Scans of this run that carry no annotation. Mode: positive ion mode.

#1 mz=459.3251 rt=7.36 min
87.0435  10
89.0367  9
89.0620  18
133.0854  9
177.1113  25
193.1124  7
221.1376  10
233.0659  11
265.1649  7
283.2640  100
284.2652  24
456.2768  9
456.7993  10
457.3503  53

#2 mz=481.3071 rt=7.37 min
87.0447  1
89.0607  4
133.0846  3
177.1101  2
199.1262  1
283.2630  19
284.2678  2
346.2212  1
478.2956  6
478.8004  3
479.3032  1
479.3365  2
479.8022  1
481.3078  100

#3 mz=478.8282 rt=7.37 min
85.1015  4
89.0599  7
98.9848  6
133.0827  6
196.0837  7
221.1439  6
283.2632  100
284.2640  18
285.2643  7
309.1905  8
408.8427  5
470.3190  7

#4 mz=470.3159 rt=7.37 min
118.0841  5
123.1143  5
133.0834  7
144.0718  8
166.0884  5
177.1118  7
283.2639  100
284.2688  8
287.2869  6
377.2196  6
431.3438  6
453.8298  5
467.7886  5
470.3185  13

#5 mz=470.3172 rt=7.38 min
84.0897  9
97.1013  12
129.1007  10
131.0767  10
133.0848  8
144.0774  9
146.1106  8
166.0907  8
188.0991  16
192.0779  9
210.1176  9
283.2627  100
284.2655  26
329.2418  10

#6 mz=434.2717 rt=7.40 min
89.0571  6
98.9825  26
174.0736  6
189.0390  5
196.0872  10
207.0497  8
233.0734  6
251.0786  5
262.0837  5
277.0941  6
283.2636  14
284.1429  8
432.2586  6
434.2713  100

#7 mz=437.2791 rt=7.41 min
89.0624  7
98.9825  18
116.9934  14
133.0841  22
207.0484  7
239.2322  10
267.1740  8
283.2656  64
284.2619  9
308.3106  9
391.0785  9
434.7735  56
435.2735  26
437.2843  100

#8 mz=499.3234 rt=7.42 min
85.1029  7
117.0970  6
134.0897  6
196.1344  6
199.1254  8
283.2658  24
284.2815  7
407.2062  6
453.2720  6
474.2618  8
482.7838  6
495.7909  9
497.3431  14
499.3276  100

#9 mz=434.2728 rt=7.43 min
95.0845  10
98.9843  30
137.0958  9
139.0528  22
194.9789  12
197.0928  9
207.0546  15
218.1058  13
283.2628  41
307.2231  9
321.1283  11
355.2738  12
412.2540  9
434.2681  100

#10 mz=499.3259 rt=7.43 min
140.0734  7
166.0863  7
209.0976  5
221.0894  6
253.1194  8
283.2633  7
308.1118  6
376.2753  7
381.2969  7
427.1716  6
453.2054  5
496.8152  11
497.3416  11
499.3246  100

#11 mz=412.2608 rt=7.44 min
139.0502  4
191.0596  4
196.0842  5
207.0508  6
219.1082  5
233.0682  8
251.0793  8
277.0990  6
283.2631  13
346.2098  4
365.1345  5
368.3072  5
410.4709  10
412.2575  100

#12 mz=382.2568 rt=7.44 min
118.0881  9
135.1123  16
145.0825  13
166.0807  8
167.0848  9
189.1013  16
191.0779  17
215.1289  10
218.1056  9
267.2168  9
305.1382  14
351.3055  9
362.8060  10
382.2598  100

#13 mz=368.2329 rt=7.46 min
130.0493  7
139.0530  9
196.0850  15
207.0576  10
218.0965  5
219.1010  6
233.0706  6
234.0742  5
277.1020  8
283.2612  19
284.2709  12
321.1942  7
365.1445  7
368.2312  100

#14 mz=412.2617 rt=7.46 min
159.0704  7
161.0025  7
161.0663  6
174.0728  9
186.1391  5
205.0861  5
207.0502  5
251.0799  6
283.2606  29
343.2690  6
346.7191  6
391.7494  5
410.4782  10
412.2595  100

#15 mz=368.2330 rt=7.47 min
139.0532  4
161.0641  10
163.0308  3
174.0734  6
189.0449  8
207.0526  7
218.0932  5
233.0639  5
249.1181  5
277.0905  7
283.2624  14
346.7244  4
365.1530  3
368.2326  100

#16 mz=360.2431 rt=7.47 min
129.1272  11
166.0837  11
175.0883  13
191.0750  17
235.1043  13
240.2543  13
245.1003  11
256.8964  11
283.2587  35
306.1415  16
310.6627  16
351.8042  18
358.3676  34
360.2440  100

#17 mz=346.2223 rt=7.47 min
137.0818  5
139.0529  10
175.0765  5
189.0473  8
207.0556  18
218.0959  7
219.0936  7
227.1008  5
261.1397  5
277.0993  12
283.2643  20
303.1682  5
324.7108  5
346.2199  100

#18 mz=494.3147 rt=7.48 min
111.0735  6
133.0860  18
151.0830  8
171.1364  6
185.1755  6
203.1836  10
283.2617  100
284.2660  20
309.2791  23
356.0933  7
380.2112  7
443.7946  7
491.3106  16
494.3161  66

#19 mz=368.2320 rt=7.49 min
145.0199  7
161.0667  8
174.0724  18
189.0430  6
197.0943  7
206.1337  7
207.0519  12
233.0704  10
240.1159  16
277.1004  13
283.2595  33
303.1101  6
324.2076  7
368.2312  100

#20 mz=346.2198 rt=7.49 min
83.0861  7
145.0104  6
174.0726  10
183.0811  6
197.0942  7
207.0569  12
227.1054  8
233.0665  12
251.0746  8
277.0983  7
283.2688  22
284.2699  7
330.0676  6
346.2206  100

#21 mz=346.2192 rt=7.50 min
148.0663  4
174.0694  7
189.0459  4
196.0865  6
197.0977  5
218.0969  8
233.0695  6
251.0765  8
277.0942  13
283.2673  9
303.1121  5
321.1212  7
322.1238  4
346.2182  100

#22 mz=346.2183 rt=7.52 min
152.0612  7
161.0620  8
174.0719  10
189.0459  7
196.0900  10
207.0553  12
218.1035  12
227.1031  6
251.0806  9
277.0957  9
283.2596  21
295.1060  5
324.2069  6
346.2204  100

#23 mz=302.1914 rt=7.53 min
123.0514  8
161.0632  8
174.0723  6
206.9876  7
207.0465  6
233.0751  6
237.0234  6
249.9585  7
251.0826  9
273.9274  6
277.0978  11
283.2679  9
300.1486  6
302.1925  100

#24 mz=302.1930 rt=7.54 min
126.0440  5
136.9339  5
161.0623  6
174.0700  7
183.0814  23
207.0522  26
211.9830  5
233.0715  8
251.0786  12
277.0987  8
283.1779  6
283.2644  20
284.2690  10
302.1927  100

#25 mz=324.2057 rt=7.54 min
86.1071  3
89.0573  3
93.0317  3
137.0479  4
139.0540  3
153.0609  4
161.0681  6
174.0716  4
189.0422  5
196.0859  7
205.0888  17
277.0972  4
283.2625  9
324.2060  100

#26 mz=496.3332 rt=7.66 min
87.0426  7
98.9838  10
133.0862  10
166.0957  8
177.1159  10
178.1152  7
210.1166  9
232.1356  6
283.2638  88
284.2650  19
478.3831  7
494.2751  12
494.5626  42
496.3328  100

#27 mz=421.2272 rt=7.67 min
84.0117  6
141.0870  4
161.1296  4
162.9115  6
186.8968  4
220.9537  5
221.0489  7
223.1288  4
247.0446  6
321.1530  5
322.1483  5
338.9462  6
374.7914  4
421.2315  100

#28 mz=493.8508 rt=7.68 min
89.0591  52
113.1322  41
117.0911  100
133.0831  44
146.0945  39
232.1313  39
283.2621  47
441.3159  38
465.9763  38
481.2627  40
485.3261  38
485.8409  50
491.2807  38
493.8479  90

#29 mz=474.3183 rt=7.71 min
133.0869  16
181.1613  14
199.1231  10
247.2348  9
283.2701  15
309.2798  87
351.2103  9
366.7689  11
372.2592  9
419.0948  10
459.3661  13
460.3583  9
471.3148  41
474.3212  100

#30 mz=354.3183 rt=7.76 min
75.0266  5
77.0059  12
81.0713  5
85.1001  5
93.0398  5
95.0147  9
117.0719  9
131.0877  7
147.0818  7
295.2782  8
313.2924  24
331.3024  100
332.3049  26
354.3224  40

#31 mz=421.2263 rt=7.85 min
146.9855  100
167.0935  36
195.1234  34
221.0568  91
222.0582  36
274.8638  34
280.0863  45
283.1579  36
321.1407  72
323.1379  37
331.2075  39
359.7018  41
387.1747  34
407.3329  38

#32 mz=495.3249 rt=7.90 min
85.1005  3
87.0400  2
89.0611  15
97.1060  2
133.0857  9
155.1006  3
177.1112  8
221.1395  4
311.2941  38
312.2951  9
492.3090  7
492.8116  10
493.3335  3
495.3226  100

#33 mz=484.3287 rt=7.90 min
87.0463  20
147.0500  12
177.1047  26
191.0807  12
199.1280  11
249.2567  15
267.2729  17
311.2415  16
311.2945  100
312.2928  18
313.3038  20
465.9203  12
481.2672  42
484.3323  19

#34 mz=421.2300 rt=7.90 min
121.9584  32
146.9846  97
182.9449  43
203.0398  100
221.0542  38
239.1211  57
297.2912  65
298.2955  58
313.1006  43
321.1405  65
322.1401  48
350.0284  38
418.0254  38
419.1494  51

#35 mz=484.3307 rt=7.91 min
144.0728  9
166.0827  13
276.9253  9
299.1563  8
311.2417  9
311.2940  100
312.2996  50
330.2508  9
481.2544  10
481.3007  11
481.5503  12
482.2734  10
482.5498  10
484.3281  31

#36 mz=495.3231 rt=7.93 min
89.0594  3
133.0869  3
155.1006  1
177.1136  1
221.1362  1
311.2956  18
312.2965  5
492.3145  7
492.8146  4
493.3205  3
495.3224  100

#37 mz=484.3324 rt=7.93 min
95.0831  13
109.1028  5
177.1187  7
188.0986  14
240.1140  6
248.0805  6
267.2632  5
311.2951  100
312.2972  26
351.1955  10
473.8421  6
481.2685  10
481.3410  13
482.3874  7

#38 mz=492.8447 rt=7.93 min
89.0578  19
117.0902  5
131.0669  9
133.0892  14
161.0622  9
177.1158  14
189.0444  5
212.0604  5
218.0958  5
241.1263  6
281.1628  6
311.2953  100
312.2992  31
482.2312  5

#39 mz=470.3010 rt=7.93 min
89.0601  12
133.0857  10
163.0356  7
189.0480  10
207.0578  10
277.0984  9
283.1795  9
311.2904  50
312.2954  11
321.1211  7
454.8111  9
467.3844  7
467.5369  15
470.3010  100

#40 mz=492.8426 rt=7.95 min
95.0888  11
152.0608  15
196.0864  11
221.1174  11
251.0817  13
272.1746  11
311.2957  100
312.2948  17
350.8519  12
427.8107  10
453.1995  15
484.3304  12
489.7356  11
490.3104  12

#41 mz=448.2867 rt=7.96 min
89.0585  6
133.0853  4
174.0713  6
196.0846  3
218.1001  5
251.0862  3
262.1246  4
277.0954  3
311.2975  9
315.1548  5
360.2324  3
444.2831  4
445.3118  3
448.2889  100

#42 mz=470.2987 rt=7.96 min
117.0936  18
133.0866  28
177.1084  18
207.0523  15
218.0999  20
241.1194  17
251.0835  16
298.1700  15
311.2923  71
321.1290  21
360.2304  16
453.1994  14
467.5269  21
470.3041  100

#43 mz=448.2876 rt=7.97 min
83.0883  5
152.0595  5
189.0475  4
196.0872  3
207.0538  3
218.1006  6
233.1339  2
240.1140  3
251.0853  3
262.0785  3
303.1143  3
311.2932  7
360.7369  3
448.2899  100

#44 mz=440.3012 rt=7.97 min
87.0447  21
123.1199  15
145.0690  13
156.0340  20
166.0853  34
217.0939  21
245.1548  13
311.2922  100
376.8501  16
423.1906  14
423.3394  17
438.2445  38
438.5064  78
440.3022  73

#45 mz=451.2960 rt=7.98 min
133.0862  10
145.0175  9
161.0644  18
163.0266  12
196.0862  20
207.0550  10
233.0691  11
259.1434  8
277.0937  12
311.2955  25
448.2886  33
448.7874  100
449.2926  16
451.2941  31

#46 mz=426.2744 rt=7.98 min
152.0589  2
163.0277  2
174.0735  3
189.0449  2
196.0848  4
218.0999  7
263.7970  2
284.1426  2
293.1409  3
311.2961  7
312.2996  2
316.2058  2
393.1661  2
426.2748  100

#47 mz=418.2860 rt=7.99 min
131.0625  5
144.0682  7
166.0799  8
173.0657  6
217.0947  17
219.1117  6
234.9985  5
311.2931  20
313.3058  6
321.1291  6
321.1562  10
394.2195  7
416.2888  6
418.2867  100

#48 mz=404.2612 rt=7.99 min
109.0996  3
135.0482  4
174.0754  7
196.0865  11
197.0963  8
218.0950  13
277.0990  8
303.1078  7
311.2986  4
316.7160  3
329.2237  4
360.2372  4
402.2924  4
404.2620  100

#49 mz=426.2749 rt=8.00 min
161.0662  9
174.0721  4
189.0419  3
196.0869  8
207.0543  3
218.0951  7
233.0749  4
277.0948  3
284.1381  3
311.2926  6
321.1240  4
360.2521  3
424.4871  3
426.2749  100

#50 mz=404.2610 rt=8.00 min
112.1279  4
161.0658  7
162.0733  3
174.0736  4
196.0842  8
207.0543  3
218.0978  9
233.0677  6
251.0791  4
277.0956  6
311.2949  14
312.3023  4
360.2428  3
404.2630  100

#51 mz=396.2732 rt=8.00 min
85.1001  8
109.1013  12
123.0640  9
131.0641  11
217.0936  17
225.1273  10
261.1191  7
262.1238  10
311.2973  15
316.9018  7
321.3162  8
363.1779  7
394.2185  11
396.2679  100

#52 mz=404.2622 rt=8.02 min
152.0595  4
174.0737  8
189.0413  6
196.0842  8
197.0959  5
207.0530  4
218.0961  7
219.1030  3
249.1126  4
251.0816  5
277.0921  5
311.2922  16
312.2951  4
404.2624  100

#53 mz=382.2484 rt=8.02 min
152.0594  4
181.0367  3
189.0416  5
196.0865  21
207.0526  6
218.1003  5
233.0713  3
239.1077  4
249.1207  9
251.0793  8
311.2933  12
312.2963  5
321.1178  4
382.2484  100

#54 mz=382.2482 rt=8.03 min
152.0588  3
161.0654  6
174.0732  8
189.0435  8
196.0849  8
207.0587  5
218.0985  3
249.1192  3
251.0784  6
277.0985  4
311.2970  11
321.1226  5
360.2303  3
382.2471  100

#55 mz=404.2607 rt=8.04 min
139.0525  4
152.0583  5
171.1555  4
174.0714  8
196.0854  12
207.0512  6
218.1012  9
241.1222  4
251.0840  4
277.0975  8
311.2938  6
312.2957  5
360.2323  5
404.2621  100

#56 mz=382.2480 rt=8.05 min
139.0603  2
174.0726  8
196.0855  9
197.0909  4
207.0541  6
218.1011  3
219.1053  3
233.0712  6
240.1130  4
249.1192  4
277.0900  3
311.2971  10
338.3350  5
382.2471  100

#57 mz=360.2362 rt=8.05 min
145.0136  4
174.0699  10
175.0774  4
196.0853  5
207.0515  4
233.0685  7
251.0840  4
277.0941  9
295.1056  4
311.2925  8
312.2918  3
321.1240  4
358.3677  5
360.2362  100

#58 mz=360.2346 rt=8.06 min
152.0567  3
161.0641  3
174.0733  5
196.0821  2
207.0495  3
227.1058  3
251.0840  4
277.0894  3
311.2942  13
312.2970  2
338.2278  2
351.2894  2
358.3709  3
360.2354  100

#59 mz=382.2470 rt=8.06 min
145.0157  5
153.0675  5
161.0659  4
174.0728  7
189.0434  10
196.0863  9
207.0555  5
233.0697  13
249.1182  9
251.0807  6
277.0941  5
311.2961  14
338.2206  4
382.2487  100

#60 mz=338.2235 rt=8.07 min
80.9490  4
97.1041  4
139.0527  4
181.0376  6
189.0413  8
190.0547  5
196.0914  8
205.0891  16
251.0815  7
274.0308  4
277.0961  9
297.3355  4
311.2961  15
338.2203  100

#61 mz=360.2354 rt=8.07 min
161.0645  6
174.0725  4
178.9975  2
196.0850  3
207.0547  3
218.0988  3
227.1059  6
233.0672  4
277.0931  3
311.2923  10
321.1200  2
358.2696  2
358.3699  5
360.2351  100

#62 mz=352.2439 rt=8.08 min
95.0166  10
112.0513  11
131.0874  21
132.0651  11
147.0441  11
191.0761  13
233.1248  10
295.2784  11
311.2980  34
313.2902  24
314.2968  10
331.3040  44
349.0910  10
352.2436  100

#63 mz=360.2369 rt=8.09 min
109.1019  7
152.0581  8
163.0337  6
174.0736  8
207.0561  12
227.1038  7
233.0701  8
251.0822  14
277.0962  6
298.1723  6
303.1196  6
311.2939  13
347.1508  6
360.2346  100

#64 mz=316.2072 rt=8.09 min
129.0550  7
161.0674  6
174.0742  9
183.0788  21
201.1408  6
212.2013  8
233.0644  14
251.0785  5
257.0224  6
277.1187  7
296.1883  9
311.2903  11
312.2997  7
316.2084  100

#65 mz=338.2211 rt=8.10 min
139.0546  2
145.0989  3
152.0631  3
163.0271  4
183.0754  4
205.0897  6
207.0549  4
223.2080  2
233.0653  5
277.0945  6
311.2902  13
319.2424  2
326.2227  3
338.2223  100

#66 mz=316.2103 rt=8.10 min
85.1048  6
126.0429  6
148.0567  6
174.0725  11
183.0774  24
184.8943  5
236.8885  5
251.0790  8
252.0629  5
274.0957  5
277.0979  6
311.2831  13
314.3288  4
316.2088  100

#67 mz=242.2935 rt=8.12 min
85.1028  100
111.0452  24
113.1355  14
123.1187  13
179.1105  27
184.2019  14
184.8801  19
205.9156  20
218.9107  16
225.2005  26
226.1825  39
238.1716  28

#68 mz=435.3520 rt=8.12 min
98.9835  100
116.9963  10
187.9030  7
213.0060  17
232.9935  6
239.1199  6
264.0809  5
265.0796  5
280.0530  7
375.0242  7
395.3192  6
415.2251  6
433.1855  10
433.2963  10

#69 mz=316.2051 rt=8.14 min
77.0254  22
86.1063  19
103.0393  23
145.0112  19
174.0716  24
183.0788  100
187.0353  17
207.0591  21
260.8788  14
277.0893  15
314.2414  18

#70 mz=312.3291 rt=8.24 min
117.0742  4
138.9668  3
146.0042  4
148.9884  3
174.0812  6
207.0414  3
268.2903  4
269.8923  4
270.2557  5
270.2805  10
272.1228  4
292.0969  3
310.3064  6
312.3272  100

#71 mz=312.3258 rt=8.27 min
119.0858  4
149.0986  6
185.8894  8
198.8667  3
229.1296  3
229.2784  7
239.1867  5
271.8841  3
310.2781  4
310.3129  15
312.3282  100

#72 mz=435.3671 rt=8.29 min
98.9834  100
116.9939  7
196.9749  8
197.0095  6
214.9838  5
267.0857  4
267.1773  11
283.0984  4
433.2882  11

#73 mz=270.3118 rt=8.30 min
80.9339  100
85.0995  83
93.0652  45
138.1253  98
155.1785  62
186.8788  55
192.8458  83
218.9582  48
232.9266  55
247.9449  60
268.3047  68

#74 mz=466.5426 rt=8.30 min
81.0698  8
134.0868  5
146.0921  6
165.1567  6
221.1395  5
229.1215  7
233.0675  5
249.8988  4
294.2279  6
308.2241  5
409.9283  5
418.7734  6
451.3510  11
466.5372  100

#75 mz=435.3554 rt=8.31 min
98.9849  100
100.9937  7
178.9964  9
189.1610  8
194.9968  11
197.0106  8
213.0067  12
229.0032  12
321.1379  10
377.2322  7
388.4089  8
415.4742  7
433.2508  7
433.2978  37

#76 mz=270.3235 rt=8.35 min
156.0791  50
158.1935  100
176.9693  85
188.9095  94
204.9230  53
245.9200  47
247.9683  53
261.9086  76
267.1398  62

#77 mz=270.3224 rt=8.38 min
127.1471  41
145.0383  82
174.9728  64
177.1636  57
191.0509  57
193.1951  100
196.9063  50
213.1247  57
223.1458  82
234.2842  68
241.9101  48
252.1605  73

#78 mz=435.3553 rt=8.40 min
98.9840  100
100.9848  4
116.9908  9
149.0210  4
214.9817  4
228.9993  7
232.9925  4
233.0592  5
264.8448  7
353.2289  4
353.7647  4
433.2963  12

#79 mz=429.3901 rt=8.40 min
83.0203  7
90.9755  8
97.1002  7
109.1000  100
127.1133  12
128.1180  6
183.2142  7
205.1205  6
209.1916  7
211.9310  6
390.2570  7
393.3633  11
408.7977  6
427.3056  34

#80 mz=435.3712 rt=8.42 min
98.9837  100
114.1432  5
115.0760  5
116.9931  6
164.9886  6
197.0156  10
198.9914  6
213.0037  11
214.9804  7
217.0255  6
247.0090  7
268.1739  7
321.1345  11
433.3034  10

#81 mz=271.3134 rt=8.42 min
80.9462  65
265.9648  100

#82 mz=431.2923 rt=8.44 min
80.9492  14
109.1003  69
110.1037  14
147.0477  14
196.9767  10
197.0081  13
199.1716  11
213.0114  23
245.0288  10
261.1159  10
415.2516  14
429.2471  14
429.3151  100
431.2924  44

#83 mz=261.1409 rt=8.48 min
131.0046  59
136.9222  65
184.0237  100
203.8125  68
205.0507  51
208.1479  73
216.8553  59
228.8677  68
238.1589  65
243.1342  89

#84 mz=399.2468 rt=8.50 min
143.0092  12
187.0465  6
199.0715  40
255.9434  9
296.2494  6
296.2838  7
299.1624  100
300.1691  19
323.2184  13
329.9642  7
334.2557  7
346.7938  7
357.1479  11
397.4099  7

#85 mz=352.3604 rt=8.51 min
85.0981  14
99.9887  10
125.0988  14
133.0824  8
204.8860  12
208.2140  10
225.0954  10
293.1488  14
306.1111  10
310.3493  10
321.1965  8
329.9050  7
350.2067  11
352.3560  100

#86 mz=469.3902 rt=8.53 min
136.9321  6
189.0975  6
197.9027  7
206.0857  6
237.0605  6
250.2565  6
337.1820  7
423.3412  6
433.0437  7
466.5312  40
467.2611  11
467.3565  8
467.5371  31
469.3893  100

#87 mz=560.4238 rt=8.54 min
89.0653  6
117.0906  18
147.1169  6
163.1146  6
174.1520  7
175.1355  8
186.1063  6
357.1915  7
458.2678  6
545.5082  8
557.3729  10
557.4374  100
558.3815  8
558.4387  37

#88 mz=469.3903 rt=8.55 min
83.0837  3
118.0874  4
131.0101  4
284.8053  4
300.9865  4
332.1776  4
369.8309  4
451.3666  5
461.7380  4
466.5359  48
467.2710  7
467.3181  11
467.5375  35
469.3861  100

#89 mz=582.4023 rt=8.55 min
81.0304  4
173.1570  11
177.1663  7
185.1273  9
214.1635  9
319.2706  5
344.8167  5
503.8203  4
558.0125  7
572.9405  4
579.3947  10
579.5182  8
580.0593  5
582.4019  100

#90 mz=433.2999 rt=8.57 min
95.0818  5
98.9840  100
164.9905  7
179.0014  8
197.0132  7
198.9822  8
214.9810  7
228.9936  5
267.0905  13
267.1729  8
281.1089  6
415.2570  6
431.2953  5
433.2964  6

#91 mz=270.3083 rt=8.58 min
99.1200  55
139.0753  53
147.1204  49
197.0963  47
204.9001  100
209.1120  61
210.9262  47
222.8723  55
222.9003  69
225.9790  45
230.8156  51
232.1105  92
237.2019  63
246.9410  49

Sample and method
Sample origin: Homo sapiens
Instrument: maXis
Study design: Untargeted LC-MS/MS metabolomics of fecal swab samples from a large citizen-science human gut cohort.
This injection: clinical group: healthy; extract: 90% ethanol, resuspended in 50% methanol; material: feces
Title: AmericanGut3K dataset
Accession: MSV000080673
